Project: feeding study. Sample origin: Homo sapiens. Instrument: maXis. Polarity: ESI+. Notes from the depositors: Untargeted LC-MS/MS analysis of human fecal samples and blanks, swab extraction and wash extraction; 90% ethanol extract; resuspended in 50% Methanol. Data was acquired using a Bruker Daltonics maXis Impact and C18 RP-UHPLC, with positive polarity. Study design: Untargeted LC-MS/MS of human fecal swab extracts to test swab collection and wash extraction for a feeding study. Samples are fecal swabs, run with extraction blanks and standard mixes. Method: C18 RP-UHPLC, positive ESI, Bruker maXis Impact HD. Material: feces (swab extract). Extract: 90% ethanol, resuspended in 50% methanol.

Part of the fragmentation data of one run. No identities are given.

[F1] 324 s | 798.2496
221.1433 11.0
199.1297 5.5
178.1196 3.7
177.1163 49.6
175.1004 6.1
168.1107 7.9
166.0940 4.0
159.1055 3.5
155.1027 15.5
146.0972 21.1
144.0801 4.1
134.0923 6.2
133.0890 100.0
131.0733 7.8
124.0835 34.4
117.0937 7.1
113.0624 4.1
102.0701 28.4
89.0619 55.5
87.0463 14.3
80.0567 9.7
73.0305 8.3

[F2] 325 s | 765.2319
221.1426 8.5
199.1303 5.3
178.1203 3.8
177.1164 42.9
175.1011 5.6
168.1107 7.7
155.1028 12.1
146.0975 20.6
134.0924 6.3
133.0891 100.0
131.0728 7.8
124.0835 35.8
117.0941 7.6
115.0782 3.7
113.0621 5.1
111.0751 3.4
102.0704 33.5
90.0652 3.1
89.0620 55.5
87.0463 14.9
80.0568 9.6
73.0306 8.8

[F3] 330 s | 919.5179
221.1292 14.0
199.1169 5.6
190.1119 4.6
177.1048 51.0
175.0891 7.3
168.1000 9.8
166.0831 7.2
159.0954 4.9
155.0926 13.6
146.0876 20.8
144.0709 7.1
134.0837 6.9
133.0803 100.0
131.0647 8.7
124.0754 27.4
117.0863 8.9
113.0550 6.1
102.0634 21.4
89.0561 52.1
87.0407 14.8
80.0515 6.6
73.0258 5.2

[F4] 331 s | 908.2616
221.1290 12.1
199.1169 5.7
190.1119 4.6
178.1078 4.7
177.1046 54.0
175.0886 8.3
168.0996 9.6
166.0830 6.5
155.0927 16.1
146.0874 21.0
144.0708 6.1
134.0839 7.0
133.0803 100.0
131.0645 9.3
124.0756 29.3
117.0862 8.4
113.0553 4.9
102.0633 23.5
89.0562 53.3
87.0406 13.1
80.0511 6.8
73.0256 5.2

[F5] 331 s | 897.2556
221.1284 12.7
199.1172 6.5
188.0956 4.4
178.1076 5.1
177.1048 52.7
175.0885 7.2
168.1000 9.9
166.0831 5.9
155.0923 13.2
146.0876 19.5
144.0709 7.1
134.0835 5.9
133.0802 100.0
131.0646 9.5
124.0755 29.3
117.0862 9.6
113.0550 5.1
102.0632 25.3
89.0561 52.1
87.0406 11.1
80.0515 7.7
73.0255 5.5

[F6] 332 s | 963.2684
265.1475 5.0
221.1240 15.8
210.1026 5.7
199.1121 6.0
190.1071 5.4
188.0909 7.0
178.1038 5.4
177.1007 55.3
175.0850 9.5
168.0955 10.5
166.0790 8.8
155.0886 12.0
146.0842 17.7
144.0674 8.1
134.0808 6.1
133.0772 100.0
131.0617 8.7
124.0726 24.0
117.0832 9.3
102.0609 19.6
89.0540 54.4
87.0385 14.7

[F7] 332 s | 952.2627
265.1467 6.0
232.1146 5.3
221.1241 15.8
199.1122 7.0
188.0908 7.7
177.1006 53.6
175.0845 9.1
168.0964 8.4
166.0791 9.6
155.0892 12.6
146.0843 19.9
144.0674 10.8
134.0809 5.9
133.0771 100.0
131.0616 8.9
124.0726 25.1
117.0835 10.7
113.0525 5.3
102.0608 17.8
89.0541 47.5
87.0385 13.0
73.0242 5.5

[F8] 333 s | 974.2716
221.1233 17.6
210.1021 5.7
199.1122 5.6
190.1073 5.4
188.0911 10.0
177.1007 52.6
175.0843 8.0
168.0963 8.5
166.0791 11.7
159.0916 5.2
155.0887 11.9
146.0841 18.7
144.0676 10.3
133.0772 100.0
131.0616 10.3
124.0727 23.2
117.0836 9.4
113.0521 5.2
102.0612 15.8
89.0542 48.9
87.0385 12.9
80.0495 5.7

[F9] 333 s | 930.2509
221.1235 15.6
199.1123 4.5
188.0907 5.1
177.1001 48.0
175.0848 10.2
168.0961 8.9
166.0802 9.0
161.1059 4.4
159.0916 4.8
155.0885 16.4
146.0848 20.5
144.0677 8.5
134.0801 7.7
133.0773 100.0
131.0616 11.0
124.0725 30.5
117.0839 9.5
115.0665 4.4
102.0608 20.7
89.0539 48.8
87.0387 14.4
80.0499 6.7

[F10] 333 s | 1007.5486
265.1487 5.8
221.1261 17.7
210.1041 7.8
199.1139 5.7
188.0920 12.9
178.1058 6.1
177.1020 52.1
175.0855 8.9
168.0978 7.9
166.0807 16.8
155.0904 10.3
146.0854 15.7
144.0686 15.9
134.0819 6.9
133.0782 100.0
131.0625 8.8
124.0735 21.9
117.0842 10.2
113.0530 6.8
102.0617 14.4
89.0548 57.4
87.0395 14.2

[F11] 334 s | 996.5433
265.1486 7.3
221.1249 15.7
210.1044 8.3
199.1136 6.1
188.0922 10.8
178.1047 5.9
177.1018 53.1
175.0862 8.2
168.0973 9.4
166.0807 15.7
155.0899 11.1
146.0854 15.5
144.0685 14.0
134.0821 7.4
133.0780 100.0
131.0620 8.9
124.0735 23.0
117.0846 9.6
113.0531 5.9
102.0616 14.7
89.0548 52.1
87.0395 14.7

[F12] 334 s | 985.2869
232.1161 6.9
221.1254 18.1
210.1050 6.8
199.1133 7.5
190.1093 6.4
188.0931 12.5
177.1016 60.7
175.0844 9.7
168.0967 6.1
166.0806 18.3
155.0901 11.0
146.0852 13.4
144.0683 16.4
134.0812 6.4
133.0781 100.0
131.0630 9.0
124.0736 25.0
117.0841 9.4
113.0532 6.0
102.0622 14.5
89.0549 53.0
87.0397 13.9

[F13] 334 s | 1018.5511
232.1152 5.5
221.1247 18.0
210.1039 7.2
199.1145 7.1
188.0925 12.0
177.1023 51.9
175.0859 10.8
168.0982 5.5
166.0805 12.0
159.0923 5.4
155.0899 7.0
146.0854 13.9
144.0685 18.0
134.0813 6.1
133.0783 100.0
131.0626 9.2
124.0734 18.9
117.0847 8.6
115.0688 5.8
102.0618 13.6
89.0548 40.2
87.0396 12.3

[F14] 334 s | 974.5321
221.1245 13.6
210.1035 8.7
199.1154 7.2
188.0913 9.8
177.1022 59.9
175.0839 10.2
168.0961 10.9
166.0805 17.4
159.0928 6.4
157.0756 6.5
155.0908 14.6
146.0855 16.1
144.0685 20.2
133.0785 100.0
131.0622 9.2
124.0731 25.4
117.0852 13.1
102.0620 19.0
89.0553 62.8
87.0397 18.2
80.0497 6.8
73.0248 7.5

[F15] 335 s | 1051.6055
254.1372 7.3
232.1240 8.5
221.1331 21.7
210.1113 9.7
188.0993 14.8
178.1137 6.6
177.1086 60.7
175.0915 8.9
168.1034 8.7
166.0876 20.3
159.0983 7.1
155.0948 12.1
146.0915 16.1
144.0742 24.3
133.0831 100.0
131.0664 12.2
124.0785 22.3
117.0881 9.6
113.0574 9.0
102.0650 16.0
89.0577 53.0
87.0421 13.3

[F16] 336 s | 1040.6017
254.1397 5.3
232.1252 9.9
221.1334 12.8
210.1118 10.2
188.0994 13.0
177.1083 50.2
175.0914 10.2
168.1033 11.7
166.0865 17.2
155.0972 7.7
146.0906 13.3
144.0735 18.3
134.0868 8.0
133.0828 100.0
131.0680 6.2
124.0778 10.8
117.0884 11.2
102.0660 7.6
89.0579 49.1
87.0421 8.9
80.0524 6.2
73.0263 7.7

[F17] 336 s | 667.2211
221.1327 10.7
210.1115 3.4
199.1217 3.4
188.0994 5.7
177.1082 43.9
175.0915 4.4
168.1033 5.9
166.0862 9.4
155.0962 9.5
146.0904 19.5
144.0739 8.6
134.0869 6.2
133.0831 100.0
131.0674 7.2
124.0781 39.0
117.0885 7.4
113.0572 4.5
102.0655 41.8
89.0578 68.6
87.0420 15.0
80.0531 18.3
73.0272 17.8

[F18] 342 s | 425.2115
425.2115 7.6
277.1441 5.6
253.1384 4.9
251.1246 5.3
249.1523 5.2
241.2332 15.5
240.2311 100.0
237.1095 13.7
229.1212 5.6
209.0791 9.9
191.1039 4.7
183.1740 7.5
181.0830 19.2
177.0901 6.8
163.0726 7.4
139.0043 5.8
137.0954 5.1
137.0579 5.8
123.0804 10.4
123.0412 10.6
99.0427 5.5
97.0661 4.8

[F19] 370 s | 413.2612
413.2613 19.2
411.2464 100.0
279.1546 1.6
255.1196 3.3
237.1075 2.3
223.0919 3.7
209.0769 4.9
193.0836 2.2
181.0812 2.6
179.1054 1.7
175.0274 2.1
163.0724 1.9
161.1281 1.7
139.0055 1.7
137.1317 1.7
123.0776 5.1
123.0394 4.8
119.0847 1.8
113.0611 2.2
111.0779 1.9
99.0429 1.7
97.0638 3.0

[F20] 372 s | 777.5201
391.2762 1.5
390.2679 3.8
389.2646 15.6
373.2635 6.4
372.2577 26.6
371.2543 100.0
355.2580 1.9
354.2474 3.9
353.2440 14.4
336.2379 1.0
335.2333 3.5
327.2589 1.8
326.2531 8.4
325.2493 36.5
309.2531 1.4
307.2390 2.1
165.1259 1.2
147.1158 2.5

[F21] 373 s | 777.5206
437.1884 9.0
391.2799 6.4
389.2658 17.4
389.1653 7.2
373.2676 12.8
372.2566 32.8
371.2539 100.0
367.1678 6.8
355.2578 7.9
354.2461 5.9
353.2450 20.8
335.2290 7.9
329.1506 6.2
326.2525 7.7
325.2491 33.7
253.0993 5.4
195.0951 8.2
193.0842 5.6
137.0559 10.5
123.0782 6.6
123.0403 6.0
97.0641 6.8

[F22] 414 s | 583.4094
558.0117 14.0
459.3322 30.2
458.3271 100.0
441.3128 11.2
440.3113 18.4
396.3238 14.0
341.1549 12.9
323.1450 10.4
311.1483 14.4
295.1551 12.5
267.1227 11.4
237.1111 10.7
235.1330 11.8
221.1150 11.9
209.0782 14.1
197.0798 9.7
195.0990 12.9
181.0838 13.3
137.0575 11.2
123.0805 11.8
123.0419 20.7
97.0645 10.1

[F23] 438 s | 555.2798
474.3489 46.1
473.3483 100.0
311.1480 12.8
309.1677 11.7
309.1302 13.6
297.1330 11.6
295.1528 17.1
295.1165 18.6
283.1223 12.6
267.1180 12.4
237.1114 14.7
235.1302 14.2
223.0947 16.8
209.0814 21.2
197.0791 14.5
195.1024 16.9
193.0847 12.1
181.0828 18.9
137.0570 11.9
123.0813 21.4
123.0417 38.3
97.0650 16.4

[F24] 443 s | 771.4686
771.4642 100.0
769.4592 3.5
769.3945 3.3
768.4557 3.7
451.2325 4.3
295.1502 4.4
293.1341 3.3
291.2353 3.4
283.1141 3.7
267.1197 3.3
247.2099 4.9
237.1121 3.6
197.0809 4.3
193.1215 4.2
181.0863 3.9
179.0690 3.6
177.1123 5.7
166.0900 4.5
137.0590 6.1
133.0854 9.0
123.0433 6.1
89.0606 4.8

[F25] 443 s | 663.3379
663.3383 62.6
661.3984 100.0
329.1602 4.2
295.1475 3.1
267.1242 2.8
265.1071 2.8
255.1220 6.0
253.1411 3.6
211.0944 4.2
209.0790 4.1
207.1006 4.3
197.0804 7.4
195.0990 4.8
193.0843 3.3
183.1009 2.9
181.0835 6.3
139.0746 3.5
133.0867 8.0
123.0439 7.8
121.0643 5.4
113.0606 6.2
97.0658 4.7

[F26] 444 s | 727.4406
727.4370 100.0
725.4044 3.3
650.4545 3.3
649.4523 18.4
455.2289 4.0
369.1920 3.2
295.1499 3.5
283.1147 3.8
253.1082 3.8
247.2078 4.6
237.1112 6.6
209.0789 4.2
197.0819 3.1
195.0996 5.3
181.0812 3.6
177.1145 5.9
165.0914 3.5
137.0581 4.8
133.0856 7.5
123.0416 9.5
97.0654 4.0
89.0597 8.1

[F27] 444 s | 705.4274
705.4242 100.0
702.4240 2.5
606.4293 3.5
605.4284 9.2
451.2337 3.9
379.1737 2.5
291.2340 2.7
255.1193 2.5
247.2089 3.4
197.0784 2.9
195.1006 3.5
181.0872 2.8
179.0684 3.4
177.1136 4.7
165.0915 3.9
144.0772 4.3
137.0576 2.7
133.0854 9.0
123.0421 4.0
121.0651 3.1
97.0654 3.8
89.0598 3.7

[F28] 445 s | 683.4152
683.4119 100.0
681.3469 4.0
606.4266 2.8
605.4277 7.1
407.2076 3.3
367.1734 2.9
311.1490 3.1
295.1524 2.9
291.2371 3.7
267.1230 3.2
255.1182 2.7
251.1252 2.8
237.1115 3.3
197.0812 3.4
181.0856 2.8
177.1123 3.9
165.0930 3.3
137.0573 4.2
133.0863 8.6
123.0816 3.4
123.0417 4.2
121.0640 4.8

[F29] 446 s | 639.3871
639.3868 100.0
351.1814 4.4
341.1603 4.3
323.1470 6.0
311.1491 4.2
295.1490 4.9
255.1204 3.9
247.2089 4.3
237.1088 4.6
235.1341 5.2
221.1158 4.4
209.0810 10.2
197.0774 4.8
195.1035 3.8
193.0838 4.3
181.0833 9.1
165.0907 5.1
137.0574 4.3
133.0867 10.2
123.0830 6.1
123.0432 10.8
121.0642 4.2

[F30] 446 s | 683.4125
683.4120 100.0
385.1862 6.4
369.1864 11.1
353.1601 6.0
341.1571 6.0
323.1530 9.5
295.1516 7.1
295.1187 7.0
255.1210 7.7
237.1113 11.7
223.0939 10.5
211.0961 12.2
209.0777 12.5
197.0792 12.0
195.1014 11.3
181.0827 6.5
177.1117 6.8
165.0910 8.4
163.0728 6.9
137.0581 11.9
133.0858 6.8
123.0427 23.7

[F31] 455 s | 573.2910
571.3065 26.3
329.1595 42.2
311.1466 38.2
309.1332 23.9
295.1538 23.7
271.1147 26.7
267.1207 31.4
255.1200 28.6
237.1104 59.0
209.0790 40.0
197.0784 40.8
195.1009 44.8
193.0867 38.2
181.0834 37.6
139.0742 28.1
137.0582 43.7
123.0812 42.5
123.0415 100.0
111.0796 38.5
107.0842 24.0
99.0429 27.0
97.0657 37.5

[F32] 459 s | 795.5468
795.5473 100.0
793.3771 2.4
441.2128 3.0
437.2167 2.5
419.3192 2.9
329.1583 3.1
267.1213 3.7
255.1210 2.6
253.1028 2.8
237.1084 2.9
221.1164 3.1
211.0936 2.5
209.0804 5.8
197.0806 4.4
181.0839 3.0
139.0756 2.4
137.0569 4.9
123.0807 5.6
123.0419 7.8
111.0815 2.7
99.0449 2.5
97.0649 2.9

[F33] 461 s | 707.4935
707.4937 100.0
705.3730 2.3
403.1900 1.9
385.1834 1.9
329.1635 2.2
279.1201 2.1
269.1394 3.1
255.1206 1.8
237.1090 3.3
235.1297 2.0
211.0946 1.9
209.0809 4.5
197.0785 2.6
195.0994 2.3
181.0866 3.5
179.0692 2.0
169.0871 1.9
165.0549 2.2
137.0974 2.5
137.0592 2.6
123.0803 3.7
123.0431 4.9

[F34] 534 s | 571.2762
341.1579 30.3
329.1586 44.8
325.1645 30.4
323.1447 26.7
311.1483 26.4
295.1535 31.4
269.1359 27.2
267.1205 43.0
255.1205 34.5
237.1137 38.4
223.0959 35.2
209.0798 42.3
197.0787 65.3
195.1008 48.2
193.0855 40.5
181.0837 50.7
177.0893 24.3
139.0740 29.3
137.0575 37.0
123.0806 42.1
123.0428 100.0
113.0585 26.7

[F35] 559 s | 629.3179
369.1873 28.0
341.1577 38.8
329.1603 94.3
325.1656 37.4
323.1467 48.9
311.1458 41.2
309.1352 26.7
295.1540 48.8
267.1235 27.6
255.1215 47.9
237.1111 38.7
211.0941 34.4
209.0789 63.2
197.0798 61.5
195.0992 39.1
183.0631 26.9
181.0834 58.5
179.0688 33.2
137.0569 40.5
123.0801 41.8
123.0415 100.0
121.0627 28.4

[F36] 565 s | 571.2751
569.2940 28.3
329.1580 49.2
323.1461 30.4
311.1464 51.1
309.1662 24.3
295.1539 45.2
267.1219 48.8
255.1195 37.3
253.1052 33.1
237.1110 52.2
211.0945 26.9
209.0800 35.7
197.0796 52.6
195.1023 26.7
193.0832 25.6
183.0645 27.2
181.0847 69.2
179.0698 28.3
137.0574 49.6
123.0801 31.5
123.0423 100.0
121.0625 35.9

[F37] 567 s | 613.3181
613.3149 32.5
355.0698 36.1
341.1572 32.6
329.1602 63.7
325.1637 28.3
323.1478 38.1
311.1474 54.4
307.1523 28.3
295.1551 48.5
267.1200 31.0
255.1209 41.8
253.1066 34.1
237.1111 50.9
223.0936 29.3
209.0792 48.0
197.0796 51.0
195.1006 46.7
181.0837 57.8
177.0882 28.7
137.0588 52.6
123.0809 43.0
123.0421 100.0

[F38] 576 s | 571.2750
569.2988 28.1
329.1580 54.0
325.1614 34.5
311.1486 43.3
309.1651 27.7
295.1527 45.4
267.1224 41.2
255.1220 35.7
253.1062 34.1
237.1088 53.7
223.0957 27.9
209.0786 41.7
197.0789 39.1
195.1013 28.3
193.0840 32.1
183.0634 27.7
181.0837 64.2
179.1059 35.9
139.0762 34.2
137.0585 40.9
123.0806 32.0
123.0418 100.0

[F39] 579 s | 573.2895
571.4671 79.3
515.4476 31.4
329.1570 100.0
313.1627 42.5
311.1462 35.1
295.1520 37.4
267.1194 42.4
255.1206 42.0
237.1111 59.3
209.0787 49.1
197.0807 67.2
195.0991 48.0
193.0861 37.2
183.0620 28.6
181.0840 76.0
179.0694 27.8
137.0581 58.8
123.0804 29.2
123.0417 94.8
121.0632 28.6
109.1009 32.7
97.0641 27.7

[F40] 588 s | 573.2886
571.4707 86.6
571.3132 25.0
571.2793 25.3
329.1584 81.4
313.1633 36.5
311.1481 47.6
295.1531 26.1
269.1381 25.3
267.1194 28.6
255.1206 36.4
251.1270 34.1
237.1107 49.3
211.0924 25.7
209.0804 29.8
197.0795 75.7
195.1015 64.3
181.0832 60.1
179.1069 27.0
137.0577 45.1
123.0815 54.1
123.0420 100.0
97.0649 30.3

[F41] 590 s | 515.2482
512.5012 44.8
309.1701 33.5
295.1539 34.0
283.2644 44.1
271.1148 33.3
267.1210 53.4
256.2643 50.2
255.1228 46.1
237.1107 68.2
235.1319 36.8
223.0945 33.8
209.0789 55.3
197.0775 43.7
195.0994 62.8
193.0838 47.9
181.0842 95.4
179.1055 39.1
179.0670 36.1
137.0584 49.6
123.0799 61.7
123.0415 100.0
121.0631 39.0

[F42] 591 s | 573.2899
571.4725 63.9
571.2737 30.9
329.1571 65.1
311.1489 40.3
295.1496 40.5
269.1355 41.8
267.1194 32.3
255.1209 50.6
237.1098 56.9
223.0939 29.1
211.0942 31.0
209.0780 51.4
197.0791 46.3
195.1004 54.6
193.0840 29.9
183.0621 27.8
181.0827 80.4
177.0919 29.2
139.0744 31.7
137.0570 67.5
123.0810 54.4
123.0411 100.0

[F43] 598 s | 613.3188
613.3240 54.9
341.1591 42.9
329.1581 74.4
325.1619 41.7
323.1478 42.4
311.1478 73.6
309.1675 38.1
307.1512 38.5
295.1510 82.2
255.1215 53.2
253.1055 40.0
251.1253 46.1
237.1125 78.2
235.1322 40.3
209.0778 58.3
197.0773 38.2
195.0993 61.2
181.0842 100.0
179.0682 36.9
137.0568 59.7
123.0792 56.3
123.0414 93.8

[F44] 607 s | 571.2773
569.2964 28.8
329.1583 43.7
325.1610 26.0
311.1466 31.8
309.1727 26.4
295.1517 27.6
267.1199 22.9
255.1206 32.0
251.1261 27.0
237.1107 57.5
209.0793 44.7
197.0785 60.1
195.1005 37.9
193.0829 29.6
183.0623 25.6
181.0844 57.4
179.1063 22.8
179.0685 31.9
137.0574 49.3
123.0817 29.5
123.0423 100.0
97.0658 28.5

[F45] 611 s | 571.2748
569.2932 43.1
329.1601 63.7
325.1648 27.5
323.1509 26.9
311.1483 52.4
295.1536 46.4
269.1349 29.2
267.1244 28.9
255.1216 53.9
251.1238 33.5
237.1103 61.7
211.0945 29.5
209.0800 57.3
197.0797 57.9
195.1000 42.4
193.0842 31.7
181.0835 52.8
139.0746 29.2
137.0578 57.0
123.0797 47.3
123.0417 100.0
121.0617 27.1

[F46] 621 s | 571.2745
569.2983 48.2
329.1581 94.1
313.1639 36.4
311.1471 55.3
309.1656 31.8
295.1533 54.6
267.1219 64.0
255.1210 48.7
253.1057 50.9
251.1232 32.6
237.1107 61.3
223.0977 44.3
211.0942 44.8
209.0796 66.8
197.0798 64.7
195.0999 41.4
193.0850 38.4
181.0842 70.6
137.0573 64.2
123.0812 63.9
123.0418 100.0
113.0594 40.6

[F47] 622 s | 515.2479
295.1492 29.8
267.1212 27.9
256.2636 29.3
255.1206 52.8
251.1255 34.4
237.1105 56.7
211.0952 27.3
209.0792 50.3
197.0791 54.2
195.1012 34.9
193.0835 26.2
181.0829 66.8
179.1051 31.5
179.0677 32.0
139.0751 35.0
137.0969 24.9
137.0582 50.6
124.0866 35.5
123.0804 68.7
123.0416 100.0
99.0444 24.4
97.0639 34.4

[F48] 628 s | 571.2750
329.1585 64.1
325.1644 24.0
311.1478 34.1
309.1682 27.5
295.1513 25.2
267.1207 31.3
255.1234 44.0
253.1067 38.1
251.1289 27.7
237.1103 54.0
223.0951 26.9
209.0790 42.5
197.0799 49.5
195.0993 36.7
193.0844 28.1
181.0842 63.6
137.0953 30.7
137.0572 47.0
123.0809 50.0
123.0419 100.0
99.0447 24.7
97.0655 27.5

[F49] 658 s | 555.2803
555.2823 34.9
553.2841 37.9
309.1679 30.5
295.1532 33.2
251.1268 29.7
237.1116 80.0
235.1320 39.9
223.0952 36.6
221.1144 29.6
197.0785 33.0
195.0982 43.8
193.0840 35.1
181.0840 60.4
179.1058 39.1
177.0897 38.6
139.0746 40.5
137.0958 39.6
137.0600 32.2
124.0868 79.1
123.0801 100.0
123.0426 83.0
97.0652 44.9

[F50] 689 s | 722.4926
686.4407 5.4
685.4343 15.0
665.4635 6.8
664.4567 29.1
663.4532 64.9
609.4008 6.2
608.3941 36.5
607.3930 84.0
553.3365 8.0
552.3331 37.7
551.3307 100.0
496.2706 24.6
495.2672 87.4
440.2105 4.6
439.2066 17.5
329.1564 3.9
237.1110 3.7
197.0805 3.7
181.0847 3.7
123.0799 5.8
123.0416 3.5
97.0656 4.4

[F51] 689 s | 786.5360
664.4568 17.5
663.4569 48.4
608.3973 23.1
607.3937 56.5
552.3380 15.6
551.3299 45.7
496.2730 11.2
495.2681 34.1
425.2136 9.0
387.2008 8.0
369.1864 7.3
255.1216 6.1
253.1046 7.3
237.1120 7.4
197.0790 6.2
181.0841 8.1
137.0579 10.1
125.0900 13.5
124.0872 100.0
123.0810 9.4
123.0410 8.1
97.0650 6.4

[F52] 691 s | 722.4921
686.4413 5.6
685.4396 16.4
665.4625 7.4
664.4568 33.1
663.4548 65.3
609.3997 8.9
608.3975 43.0
607.3926 98.7
553.3367 9.9
552.3318 39.9
551.3292 100.0
497.2762 5.5
496.2711 25.9
495.2669 88.3
440.2093 4.4
439.2042 15.5
383.1459 3.0
329.1572 2.6
255.1204 2.4
193.0845 2.6
123.0811 2.9
123.0417 3.2

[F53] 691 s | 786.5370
665.4582 4.3
664.4595 19.5
663.4551 38.8
609.3936 3.8
608.3950 19.4
607.3945 46.1
553.3392 3.3
552.3347 19.4
551.3319 41.8
496.2724 11.8
495.2677 30.2
439.2097 7.2
295.1513 3.9
267.1213 3.5
255.1214 5.8
209.0805 4.3
197.0779 3.8
125.0908 9.4
125.0587 3.1
124.0869 100.0
123.0819 4.4
123.0424 4.7

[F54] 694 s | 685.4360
685.4384 100.0
683.5940 7.1
387.2004 6.2
385.1846 5.7
381.1893 5.4
369.1929 6.7
367.1760 5.7
329.1582 13.0
309.1358 5.5
255.1208 11.0
237.1080 6.0
197.0794 7.7
195.0993 7.9
181.0844 7.3
179.1076 6.0
169.0867 6.3
137.0953 5.5
137.0572 5.7
124.0868 6.1
123.0804 8.2
123.0416 7.4
97.0651 6.9

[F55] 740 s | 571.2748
569.3088 23.8
329.1599 65.3
313.1629 21.9
311.1481 35.1
309.1686 24.5
295.1544 47.2
283.1166 24.1
281.1356 21.4
267.1217 36.6
255.1215 58.6
253.1074 26.5
251.1254 38.3
237.1103 46.2
235.1320 26.3
209.0777 63.5
197.0790 54.7
195.1007 30.7
193.0827 48.8
183.0623 22.5
181.0831 52.0
137.0580 66.1
123.0416 100.0

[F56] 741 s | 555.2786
553.2731 29.5
425.2104 19.2
351.1788 19.9
323.1456 20.1
311.1476 28.5
295.1514 50.1
295.1141 30.2
267.1223 21.3
255.1230 31.3
251.1249 33.3
237.1104 55.6
235.1303 26.0
223.0946 23.3
209.0795 36.6
197.0789 39.5
195.0997 33.2
193.0829 22.6
181.0840 55.8
179.0688 29.2
177.0892 29.8
137.0577 26.2
123.0418 100.0

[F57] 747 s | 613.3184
611.3412 33.1
341.1584 34.9
329.1577 90.6
325.1636 32.2
313.1624 42.0
311.1470 72.2
309.1677 28.6
295.1529 62.5
255.1208 38.7
253.1048 51.3
251.1248 30.9
237.1105 98.9
223.0951 38.2
209.0791 41.8
197.0794 49.3
195.0999 40.3
193.0854 29.2
181.0844 72.1
179.1028 29.5
179.0690 29.4
137.0580 44.3
123.0423 100.0

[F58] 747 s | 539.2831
323.1457 26.3
309.1315 24.2
297.1286 28.2
295.1515 77.8
295.1180 26.8
293.1360 34.1
282.2769 33.7
279.1227 33.8
267.1193 23.5
265.1048 28.4
255.1221 25.9
249.1138 24.6
237.1119 75.0
235.1308 30.2
223.0945 39.5
209.0780 51.0
195.1002 48.8
193.0821 37.8
181.0849 57.1
177.0878 31.7
137.0568 28.2
123.0415 100.0

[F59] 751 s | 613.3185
613.3167 29.7
369.1874 34.3
341.1566 61.5
329.1583 95.0
325.1617 35.7
323.1465 39.7
311.1474 81.7
309.1681 28.9
295.1542 67.9
293.1367 40.0
255.1191 55.0
251.1255 36.2
237.1094 65.7
223.0953 45.4
221.1134 28.3
209.0790 76.4
197.0799 55.2
195.1001 46.2
193.0823 32.2
181.0841 61.1
137.0570 56.9
123.0417 100.0

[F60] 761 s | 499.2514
497.2467 25.9
325.1612 20.2
295.1532 39.6
267.1207 28.7
255.1205 43.2
253.1072 24.2
251.1267 28.5
237.1124 75.4
235.1272 20.6
223.0951 32.6
211.0954 18.9
209.0796 49.4
197.0790 42.8
195.1007 53.9
183.0632 25.4
181.0843 76.4
179.1049 27.3
179.0682 32.2
177.0884 29.2
163.0729 21.2
137.0580 45.4
123.0421 100.0

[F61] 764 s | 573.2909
573.2880 39.1
571.5068 26.2
571.3140 32.8
329.1581 100.0
313.1633 30.1
311.1470 38.9
295.1523 29.1
267.1223 33.4
255.1216 67.4
253.1424 24.0
251.1262 43.8
237.1094 65.5
223.0939 39.2
211.0975 32.9
209.0794 63.4
197.0791 79.4
195.0994 45.9
193.0833 33.0
183.0645 24.5
181.0841 93.3
137.0573 53.1
123.0419 97.5

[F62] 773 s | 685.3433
683.6314 42.9
683.3448 41.9
385.1845 41.8
381.1885 47.1
369.1877 54.7
367.1759 32.0
341.1583 54.6
329.1582 100.0
325.1626 43.4
311.1464 48.0
295.1538 37.1
267.1205 36.7
255.1202 57.5
253.1044 36.9
237.1094 80.0
209.0794 60.7
197.0801 42.7
195.0988 51.3
193.0826 34.1
181.0838 64.5
137.0571 64.9
123.0411 86.5

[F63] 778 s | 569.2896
567.2769 33.8
329.1570 45.8
325.1646 40.5
323.1443 38.4
311.3126 45.2
311.1489 45.1
310.3091 34.0
295.1517 34.6
283.2822 41.9
282.2783 37.5
267.1191 39.2
255.1225 34.8
253.1045 39.1
237.1086 57.4
209.0800 53.1
197.0778 65.0
195.0989 59.5
193.0832 33.3
181.0842 50.0
179.0678 33.0
137.0568 44.2
123.0412 100.0

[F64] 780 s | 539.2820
537.3016 34.5
537.2610 25.0
351.1776 23.1
311.1458 27.6
295.1515 53.4
295.1180 38.0
293.1724 23.3
293.1355 32.6
267.1202 23.0
255.1211 28.6
251.1260 37.0
237.1108 46.9
235.1317 38.1
223.0941 49.2
221.1151 22.2
209.0789 50.4
195.0988 47.6
193.0847 32.4
181.0833 57.1
179.1057 29.6
179.0682 24.0
123.0410 100.0

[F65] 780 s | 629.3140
369.1838 27.8
353.1939 22.7
341.1587 33.4
329.1593 100.0
325.1622 39.0
323.1457 34.8
313.1661 25.5
311.1456 41.1
295.1510 35.3
267.1185 23.8
255.1218 44.9
253.1420 23.0
237.1111 35.6
211.0959 26.2
209.0789 58.4
197.0785 55.9
195.1001 41.9
183.0630 21.6
181.0829 46.1
179.0691 29.5
137.0564 52.3
123.0419 63.7

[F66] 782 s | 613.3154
611.3115 33.6
369.1900 36.0
341.1592 47.3
329.1581 91.8
323.1465 37.3
313.1646 38.4
311.1480 70.5
295.1509 61.9
293.1365 33.6
255.1220 49.8
253.1066 39.7
251.1262 40.1
237.1104 69.6
223.0933 44.3
221.1145 33.4
209.0784 66.9
197.0788 50.9
195.0996 48.7
193.0825 41.2
181.0845 71.8
137.0566 47.4
123.0414 100.0
